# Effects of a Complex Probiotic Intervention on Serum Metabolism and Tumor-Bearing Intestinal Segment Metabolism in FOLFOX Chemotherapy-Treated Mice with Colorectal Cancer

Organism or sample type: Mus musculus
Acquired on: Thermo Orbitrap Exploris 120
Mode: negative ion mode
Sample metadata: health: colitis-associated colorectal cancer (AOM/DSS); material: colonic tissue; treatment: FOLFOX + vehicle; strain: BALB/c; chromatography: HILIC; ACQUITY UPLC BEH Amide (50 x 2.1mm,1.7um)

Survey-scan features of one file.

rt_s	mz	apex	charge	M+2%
12	666.057	2.7e6	1	-
12	98.948	8.2e7	-	-
12	100.946	2.7e7	-	-
12	365.032	2.7e6	-	-
12	489.275	1.8e6	-	-
12	214.983	1.6e6	-	-
13	465.302	3.3e8	1	3
13	265.147	4.1e7	1	5
13	293.178	2.7e7	1	-
13	309.173	1.4e7	1	-
13	463.286	1.3e7	1	-
13	117.020	1.2e7	-	-
13	201.057	9.3e6	-	-
13	172.991	7.2e6	-	-
13	337.204	6.8e6	1	-
13	215.001	5.6e6	-	-
13	381.230	3.7e6	-	-
13	477.302	3.6e6	-	-
13	547.305	2.5e6	-	-
13	363.016	2.3e6	-	-
13	200.060	2.3e6	-	-
13	217.051	2.3e6	-	-
13	479.317	2.3e6	-	-
13	563.279	2.0e6	-	-
13	505.334	1.9e6	-	-
13	473.281	1.7e6	-	-
13	461.270	1.7e6	-	-
14	325.183	1.5e8	1	4
14	187.041	1.3e8	1	-
14	311.167	1.1e8	1	4
14	339.198	8.2e7	1	4
14	186.045	3.2e7	-	-
14	349.001	1.5e7	1	3
14	353.199	6.4e6	-	-
14	351.016	5.8e6	1	-
14	213.149	5.7e6	-	-
14	481.297	5.5e6	1	-
14	190.051	3.3e6	-	-
14	257.138	3.1e6	-	-
14	397.225	2.7e6	1	-
14	252.072	2.2e6	-	-
14	479.282	2.0e6	-	-
15	212.001	1.0e8	1	4
15	297.152	2.9e7	1	-
15	239.996	5.4e6	-	-
15	394.077	4.8e6	-	-
15	126.904	1.6e6	-	-
15	323.167	1.6e6	-	-
15	119.976	2.3e7	-	-
15	112.985	2.3e7	-	-
15	677.533	2.1e7	1	-
15	675.517	1.9e7	1	-
15	651.518	1.3e7	1	-
15	679.548	9.4e6	-	-
15	723.516	8.9e6	1	-
15	118.904	8.6e6	-	-
15	303.051	7.8e6	-	-
15	313.077	6.5e6	-	-
15	165.040	6.2e6	-	-
15	701.533	5.7e6	-	-
15	236.095	4.4e6	-	-
15	700.521	4.2e6	-	-
15	726.537	2.4e6	-	-
15	302.055	2.2e6	-	-
15	209.154	2.0e6	-	-
15	574.448	1.6e6	-	-
16	217.017	2.0e7	1	4
16	413.198	1.7e7	-	-
16	211.133	9.7e6	-	-
16	239.059	9.4e6	-	-
16	309.221	9.0e6	1	-
16	223.027	8.9e6	-	-
16	285.221	7.1e6	-	-
16	196.010	7.1e6	-	-
16	275.167	2.3e6	-	-
16	497.292	1.8e6	-	-
16	203.001	1.7e6	-	-
17	413.289	1.0e8	-	-
17	415.305	8.8e7	-	-
17	239.128	5.2e7	-	-
17	843.511	4.6e7	-	-
17	389.289	3.9e7	-	-
17	195.138	2.2e7	-	-
17	158.060	1.3e7	-	-
17	515.302	7.9e6	1	-
17	499.307	6.2e6	1	-
17	411.183	4.6e6	-	-
17	333.006	4.2e6	-	-
17	605.459	3.8e6	-	-
17	513.287	3.4e6	1	-
17	233.011	3.2e6	-	-
17	495.276	3.1e6	-	-
17	793.499	7.2e7	1	-
17	795.513	5.9e7	-	-
17	797.526	1.3e7	-	-
17	791.483	8.3e6	-	-
17	427.177	6.1e6	-	-
17	425.162	2.1e6	-	-
17	75.008	2.0e6	-	-
18	771.514	1.6e8	1	-
18	773.529	5.8e7	1	-
18	359.294	1.3e7	-	-
18	611.500	1.1e7	1	-
18	613.517	9.3e6	1	-
18	429.193	7.6e6	-	-
18	681.509	2.0e6	-	-
19	281.247	1.1e9	1	2
19	279.231	1.0e9	1	1
19	303.231	8.2e8	1	-
19	327.231	6.5e8	1	-
19	255.232	4.8e8	1	1
19	283.263	1.6e8	1	2
19	331.263	1.4e8	1	-
19	253.216	7.9e7	1	-
19	329.247	7.7e7	-	-
19	561.486	5.8e7	1	-
19	305.247	5.6e7	1	-
19	293.174	4.3e7	1	-
19	307.263	3.4e7	-	-
19	559.471	2.9e7	-	-
19	277.216	2.8e7	1	17
19	585.486	2.6e7	1	-
19	535.471	2.4e7	1	-
19	309.278	2.4e7	-	-
19	537.486	2.3e7	1	-
19	722.509	1.9e7	-	-
19	301.216	1.8e7	-	-
19	746.508	1.7e7	-	-
19	748.522	1.6e7	-	-
19	269.247	1.1e7	1	-
19	766.535	8.5e6	1	-
19	267.232	8.3e6	-	-
19	750.540	7.5e6	1	-
19	251.200	6.2e6	-	-
19	511.470	5.7e6	-	-
19	762.504	5.5e6	1	-
19	539.500	4.7e6	1	-
19	533.455	4.4e6	1	-
19	764.519	3.8e6	-	-
19	221.154	3.7e6	-	-
19	249.185	3.0e6	-	-
19	790.534	3.0e6	-	-
19	213.149	3.0e6	-	-
19	738.505	2.9e6	1	-
19	337.309	2.8e6	-	-
19	742.535	2.7e6	-	-
19	335.294	2.7e6	-	-
19	557.455	2.5e6	-	-
19	507.273	2.4e6	-	-
19	199.169	2.4e6	-	-
19	511.302	2.2e6	-	-
19	740.520	2.2e6	-	-
19	581.453	2.0e6	-	-
19	1060.792	1.6e6	-	-
19	1086.806	1.6e6	-	-
19	157.123	5.1e6	-	-
20	414.211	5.3e6	-	-
20	174.055	3.9e6	-	-
20	363.250	3.5e6	1	-
20	361.234	2.6e6	-	-
20	385.234	1.9e6	-	-
21	483.272	1.0e7	1	23
21	249.006	5.4e6	-	-
21	377.235	5.3e6	1	-
21	146.965	4.0e6	-	-
21	279.247	3.3e6	-	-
21	254.980	7.3e7	1	4
21	375.219	3.6e6	1	-
21	175.024	2.3e6	-	-
21	399.219	2.0e6	-	-
21	412.209	1.6e6	-	-
22	655.470	8.8e6	1	30
22	188.034	6.8e6	1	-
22	819.512	3.5e6	-	-
22	653.452	2.5e6	1	-
22	818.502	2.3e6	-	-
22	659.499	2.2e6	-	-
22	363.208	2.1e6	-	-
22	629.452	1.8e6	-	-
22	516.258	3.5e7	1	-
22	119.975	2.0e7	1	4
22	492.258	1.8e7	1	-
22	263.022	8.1e6	1	-
22	427.177	7.2e6	1	-
22	476.276	5.5e6	1	-
22	241.216	5.0e6	-	-
22	133.991	3.7e6	-	-
22	518.273	3.7e6	-	-
22	520.289	3.4e6	1	-
22	116.928	2.8e6	-	-
22	220.060	2.6e6	-	-
22	255.246	2.1e6	-	-
23	251.014	5.4e7	1	2
23	227.201	1.7e7	1	-
23	127.998	1.3e7	1	-
23	468.258	1.3e7	1	-
23	223.996	1.3e7	1	32
23	470.274	1.1e7	1	-
23	188.019	7.0e6	1	-
23	444.258	5.3e6	1	-
